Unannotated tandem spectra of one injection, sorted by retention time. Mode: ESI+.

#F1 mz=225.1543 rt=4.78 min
strong (>30%): 141.961 159.124 161.136 169.095 182.123 185.930

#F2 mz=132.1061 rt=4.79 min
strong (>30%): 86.098 132.104
medium (5-30%): 111.028 113.966
weak (<5%): 126.960

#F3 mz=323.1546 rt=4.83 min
strong (>30%): 173.092 236.965 245.078 265.217 274.877 278.023 282.817 305.192 307.167 321.028

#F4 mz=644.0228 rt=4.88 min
strong (>30%): 264.067 283.177 357.216 497.951 508.965 553.019 563.077 566.709 605.069 641.284

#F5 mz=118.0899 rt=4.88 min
strong (>30%): 118.088
medium (5-30%): 117.964 118.123

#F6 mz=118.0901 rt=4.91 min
strong (>30%): 118.089
medium (5-30%): 106.034

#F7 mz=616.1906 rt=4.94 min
strong (>30%): 498.151 499.155 557.167 558.166
medium (5-30%): 445.119 483.120 497.146 500.146 555.174 614.173

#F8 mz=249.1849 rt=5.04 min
strong (>30%): 249.188
medium (5-30%): 131.977 189.123 208.818 208.852 213.085 230.094

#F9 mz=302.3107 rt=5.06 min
strong (>30%): 123.120 243.031 284.935
medium (5-30%): 84.048 99.044 133.052 142.997 175.033 256.986 284.302

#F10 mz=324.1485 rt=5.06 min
strong (>30%): 155.033 277.140
medium (5-30%): 123.121 156.032 172.965 209.218 279.117
weak (<5%): 236.142

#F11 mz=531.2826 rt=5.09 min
strong (>30%): 119.087 133.066 531.280
medium (5-30%): 120.089 129.059 263.123 338.111 397.202 412.186 415.220

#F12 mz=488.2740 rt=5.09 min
strong (>30%): 119.089 415.210
medium (5-30%): 85.029 93.075 120.094 126.022 147.062 189.009 259.064 333.095

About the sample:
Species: Homo sapiens
Instrument: maXis
Preparation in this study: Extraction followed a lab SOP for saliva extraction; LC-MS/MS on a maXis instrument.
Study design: Cultures of human cells and their media were analysed by LC-MS on a maXis instrument.
Method: maXis
Material: cell culture
Study: Human cell cultures
